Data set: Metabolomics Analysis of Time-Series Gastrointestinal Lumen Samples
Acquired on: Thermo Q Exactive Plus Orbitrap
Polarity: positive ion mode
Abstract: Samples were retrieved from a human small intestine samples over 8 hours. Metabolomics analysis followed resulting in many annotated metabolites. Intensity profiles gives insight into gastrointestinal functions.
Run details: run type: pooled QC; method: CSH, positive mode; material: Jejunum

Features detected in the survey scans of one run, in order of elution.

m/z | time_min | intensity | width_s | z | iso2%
787.6036 | 7.40 | 4.6e5 | 7 | 1 | 22
214.0300 | 7.41 | 4.4e5 | 3 | - | -
196.1665 | 7.41 | 4.4e5 | 5 | - | -
369.3528 | 7.41 | 2.7e5 | 5 | - | -
214.0679 | 7.41 | 2.2e5 | 15 | - | -
667.5302 | 7.42 | 4.9e5 | 5 | 1 | 18
820.6674 | 7.42 | 1.7e5 | 4 | 1 | -
657.5457 | 7.42 | 3.8e5 | 5 | 1 | -
214.9576 | 7.42 | 1.9e5 | 7 | - | -
662.5743 | 7.42 | 1.7e5 | 6 | 1 | -
220.9352 | 7.43 | 2.7e5 | 124 | - | -
690.6065 | 7.43 | 2.3e5 | 4 | 1 | -
852.6919 | 7.43 | 1.7e5 | 4 | 1 | -
871.5773 | 7.44 | 5.9e5 | 4 | 1 | 21
236.1686 | 7.45 | 1.5e5 | 5 | - | -
142.0044 | 7.46 | 4.0e5 | 8 | - | -
630.5820 | 7.46 | 2.4e5 | 5 | 1 | -
252.0468 | 7.47 | 2.7e5 | 29 | - | -
214.1446 | 7.48 | 5.2e5 | 4 | - | -
608.6000 | 7.48 | 1.5e5 | 4 | - | -
214.0336 | 7.48 | 7.5e5 | 18 | - | -
131.1629 | 7.49 | 8.6e5 | 36 | - | -
659.5254 | 7.51 | 3.4e5 | 6 | 1 | -
815.7043 | 7.51 | 2.5e5 | 6 | 1 | -
214.1130 | 7.51 | 1.8e5 | 16 | - | -
214.0656 | 7.51 | 1.5e5 | 5 | - | -
213.2283 | 7.52 | 2.0e5 | 5 | - | -
214.9578 | 7.52 | 1.9e5 | 5 | - | -
214.1452 | 7.53 | 6.1e5 | 4 | - | -
196.1623 | 7.53 | 1.5e5 | 14 | - | -
654.5697 | 7.54 | 3.6e5 | 6 | 1 | -
214.0360 | 7.55 | 4.9e5 | 5 | - | -
159.0273 | 7.55 | 1.6e5 | 25 | - | -
810.6836 | 7.56 | 2.2e5 | 5 | 1 | -
601.5192 | 7.56 | 1.4e5 | 7 | - | -
139.1235 | 7.57 | 8.3e5 | 15 | - | -
828.6964 | 7.57 | 6.3e5 | 4 | 1 | -
750.6638 | 7.57 | 4.4e5 | 6 | 1 | 12
764.6797 | 7.57 | 4.0e5 | 6 | 1 | -
410.8579 | 7.57 | 1.6e5 | 7 | - | -
414.8700 | 7.57 | 1.5e5 | 2 | - | -
701.5146 | 7.58 | 7.6e5 | 5 | 1 | 17
214.1178 | 7.59 | 1.6e5 | 5 | - | -
859.6466 | 7.61 | 1.7e5 | 6 | 1 | -
859.2549 | 7.61 | 1.5e5 | 3 | - | -
214.0645 | 7.61 | 1.4e5 | 7 | - | -
832.2444 | 7.61 | 8.7e5 | 4 | - | -
833.2448 | 7.61 | 7.5e5 | 4 | - | -
834.2432 | 7.61 | 6.8e5 | 4 | 1 | 25
635.5041 | 7.61 | 5.7e5 | 5 | 1 | 9
871.5782 | 7.61 | 1.8e5 | 3 | - | -
579.5374 | 7.61 | 1.7e5 | 5 | - | -
576.5380 | 7.61 | 1.5e5 | 4 | 1 | -
218.0853 | 7.61 | 1.5e5 | 3 | - | -
614.5747 | 7.62 | 5.1e5 | 5 | 1 | -
214.0302 | 7.62 | 4.9e5 | 4 | - | -
196.1809 | 7.62 | 1.8e5 | 6 | - | -
214.1130 | 7.62 | 1.7e5 | 9 | - | -
198.1968 | 7.62 | 1.5e5 | 24 | - | -
139.1235 | 7.63 | 7.5e5 | 2 | 1 | -
1009.8100 | 7.64 | 4.0e5 | 4 | 1 | -
214.0371 | 7.64 | 3.6e5 | 3 | - | -
142.0043 | 7.64 | 4.0e5 | 12 | - | -
797.6299 | 7.64 | 1.5e5 | 5 | - | -
436.3291 | 7.65 | 1.9e5 | 2 | - | -
341.3068 | 7.67 | 1.5e5 | 5 | - | -
1268.1019 | 7.68 | 2.3e5 | 4 | 1 | 40
710.6689 | 7.68 | 2.0e5 | 4 | 1 | -
1035.8258 | 7.69 | 3.5e5 | 5 | 1 | 25
605.5526 | 7.69 | 3.2e5 | 5 | 1 | -
724.6844 | 7.69 | 2.7e5 | 4 | 1 | -
713.5334 | 7.69 | 2.0e5 | 5 | 1 | -
339.2910 | 7.69 | 1.5e5 | 3 | 1 | -
668.6222 | 7.70 | 8.2e5 | 5 | 1 | -
694.6374 | 7.70 | 1.9e5 | 4 | - | -
666.6062 | 7.71 | 6.9e5 | 5 | 1 | -
687.5361 | 7.72 | 2.6e5 | 5 | 1 | -
139.1236 | 7.72 | 8.2e5 | 7 | - | -
142.9968 | 7.72 | 3.0e5 | 44 | - | -
214.1062 | 7.73 | 5.4e5 | 14 | - | -
649.6349 | 7.73 | 1.6e5 | 4 | - | -
196.1599 | 7.74 | 1.5e5 | 6 | - | -
670.6139 | 7.75 | 6.2e5 | 4 | 1 | 7
834.6826 | 7.75 | 1.9e5 | 5 | 1 | -
213.2284 | 7.75 | 1.6e5 | 5 | - | -
214.0315 | 7.75 | 6.8e5 | 5 | - | -
648.6322 | 7.75 | 3.1e5 | 5 | - | -
623.6196 | 7.76 | 2.4e5 | 5 | - | -
211.1945 | 7.76 | 1.7e5 | 30 | - | -
644.5980 | 7.77 | 8.7e5 | 5 | 1 | 12
604.6053 | 7.77 | 1.8e5 | 4 | 1 | -
196.1599 | 7.78 | 1.9e5 | 72 | - | -
214.0680 | 7.78 | 1.7e5 | 16 | - | -
214.1506 | 7.78 | 6.2e5 | 5 | - | -
622.6159 | 7.78 | 4.6e5 | 5 | - | -
142.0044 | 7.78 | 3.4e5 | 8 | - | -
281.2683 | 7.78 | 1.4e5 | 6 | - | -
1010.7914 | 7.82 | 1.8e5 | 6 | - | -
196.1810 | 7.82 | 1.6e5 | 15 | - | -
614.5535 | 7.82 | 7.8e5 | 6 | - | -
214.0346 | 7.82 | 6.8e5 | 4 | 1 | -
698.6480 | 7.82 | 3.8e5 | 5 | - | -
685.6346 | 7.82 | 2.4e5 | 5 | - | -
641.5642 | 7.84 | 2.0e5 | 5 | - | -
346.8822 | 7.84 | 1.5e5 | 11 | - | -
684.6317 | 7.85 | 4.7e5 | 6 | - | -
615.5570 | 7.85 | 3.9e5 | 5 | - | -
198.1815 | 7.85 | 3.4e5 | 5 | - | -
424.8984 | 7.85 | 2.6e5 | 60 | - | -
679.5663 | 7.85 | 2.3e5 | 5 | 1 | -
635.4829 | 7.85 | 6.2e5 | 6 | 1 | 9
1009.7887 | 7.85 | 2.5e5 | 6 | - | -
699.6508 | 7.85 | 1.8e5 | 5 | - | -
864.6935 | 7.85 | 1.5e5 | 5 | - | -
236.1686 | 7.88 | 1.6e5 | 11 | - | -
178.1234 | 7.88 | 1.5e5 | 5 | - | -
772.2771 | 7.89 | 3.9e5 | 4 | 1 | 46
139.1236 | 7.91 | 8.2e5 | 14 | - | -
142.0044 | 7.92 | 3.5e5 | 12 | - | -
214.0349 | 7.93 | 7.3e5 | 5 | - | -
626.3510 | 7.93 | 1.6e5 | 4 | - | -
214.1443 | 7.94 | 4.4e5 | 3 | - | -
214.1511 | 7.94 | 3.8e5 | 3 | - | -
769.4542 | 7.94 | 2.0e5 | 5 | 1 | 22
633.5460 | 7.95 | 2.0e5 | 3 | - | -
142.9968 | 7.96 | 3.0e5 | 75 | - | -
836.6992 | 7.97 | 1.8e5 | 5 | 1 | -
653.5663 | 8.00 | 4.5e5 | 5 | 1 | -
626.3511 | 8.00 | 1.5e5 | 3 | - | -
140.0688 | 8.01 | 1.6e5 | 9 | - | -
744.8543 | 8.01 | 1.5e5 | 4 | - | -
198.1776 | 8.01 | 3.1e5 | 21 | - | -
669.5403 | 8.03 | 2.1e5 | 5 | 1 | -
213.2285 | 8.03 | 1.8e5 | 6 | - | -
214.9580 | 8.03 | 1.8e5 | 4 | - | -
214.0680 | 8.04 | 2.2e5 | 24 | - | -
214.1026 | 8.04 | 1.1e6 | 25 | - | -
422.8839 | 8.04 | 1.7e5 | 2 | - | -
861.6621 | 8.05 | 7.8e5 | 5 | 1 | 25
214.1164 | 8.06 | 1.9e5 | 6 | - | -
198.1967 | 8.06 | 1.5e5 | 7 | - | -
131.1629 | 8.07 | 9.5e5 | 30 | - | -
196.1809 | 8.07 | 1.7e5 | 9 | - | -
856.7061 | 8.07 | 1.6e5 | 5 | - | -
385.3805 | 8.07 | 1.5e5 | 4 | - | -
210.0591 | 8.07 | 1.9e5 | 6 | - | -
139.1235 | 8.09 | 8.2e5 | 12 | - | -
658.6141 | 8.10 | 4.8e5 | 5 | 1 | -
636.6319 | 8.10 | 3.2e5 | 5 | 1 | -
813.5714 | 8.10 | 8.2e5 | 5 | 1 | 13
933.2740 | 8.10 | 1.7e5 | 4 | 1 | -
907.2645 | 8.11 | 6.2e5 | 5 | - | -
906.2637 | 8.12 | 6.3e5 | 5 | - | -
908.2623 | 8.12 | 6.3e5 | 5 | 1 | 32
935.2730 | 8.12 | 2.1e5 | 4 | 1 | -
142.0043 | 8.14 | 3.9e5 | 3 | - | -
478.8457 | 8.14 | 1.5e5 | 6 | - | -
649.5197 | 8.15 | 1.9e5 | 5 | 1 | -
878.7097 | 8.16 | 5.4e5 | 5 | 1 | -
196.1665 | 8.16 | 4.3e5 | 3 | - | -
216.0812 | 8.16 | 1.4e5 | 5 | - | -
369.3525 | 8.17 | 1.9e5 | 5 | - | -
644.5637 | 8.17 | 1.5e5 | 3 | - | -
214.0320 | 8.18 | 7.3e5 | 9 | - | -
214.1176 | 8.19 | 2.2e5 | 6 | - | -
142.0044 | 8.20 | 4.1e5 | 15 | - | -
214.0633 | 8.21 | 1.6e5 | 20 | - | -
577.4983 | 8.23 | 1.9e5 | 2 | - | -
279.2333 | 8.24 | 2.3e5 | 11 | - | -
281.2683 | 8.24 | 1.5e5 | 6 | - | -
663.5359 | 8.26 | 5.6e5 | 5 | 1 | 13
642.6066 | 8.26 | 5.0e5 | 5 | 1 | 10
1037.8416 | 8.26 | 3.5e5 | 5 | 1 | 26
607.5684 | 8.26 | 2.8e5 | 5 | 1 | -
670.6377 | 8.27 | 2.4e5 | 5 | 1 | -
198.1968 | 8.27 | 1.4e5 | 11 | - | -
139.1235 | 8.28 | 8.0e5 | 5 | - | -
214.1096 | 8.28 | 3.1e5 | 16 | - | -
214.0300 | 8.29 | 3.9e5 | 3 | - | -
214.0358 | 8.31 | 6.3e5 | 5 | 1 | -
689.5512 | 8.32 | 3.0e5 | 5 | 1 | -
125.1079 | 8.33 | 5.5e5 | 119 | - | -
668.6217 | 8.33 | 3.3e5 | 5 | 1 | -
416.3750 | 8.34 | 1.4e5 | 3 | - | -
139.1235 | 8.37 | 8.4e5 | 3 | - | -
196.1623 | 8.37 | 1.4e5 | 24 | - | -
214.1512 | 8.38 | 4.7e5 | 2 | - | -
214.1010 | 8.40 | 9.2e5 | 11 | - | -
139.1235 | 8.40 | 8.4e5 | 4 | - | -
214.1476 | 8.40 | 7.9e5 | 18 | 1 | -
702.8665 | 8.40 | 1.5e5 | 2 | - | -
284.9114 | 8.40 | 1.5e5 | 2 | - | -
672.6297 | 8.41 | 5.8e5 | 5 | 1 | 17
650.6476 | 8.41 | 2.9e5 | 5 | 1 | -
214.0318 | 8.42 | 7.3e5 | 7 | - | -
214.1517 | 8.42 | 3.1e5 | 2 | - | -
847.2969 | 8.42 | 1.8e5 | 4 | - | -
214.1130 | 8.43 | 2.0e5 | 16 | - | -
848.2947 | 8.43 | 1.6e5 | 4 | - | -
846.2964 | 8.45 | 2.5e5 | 4 | - | -
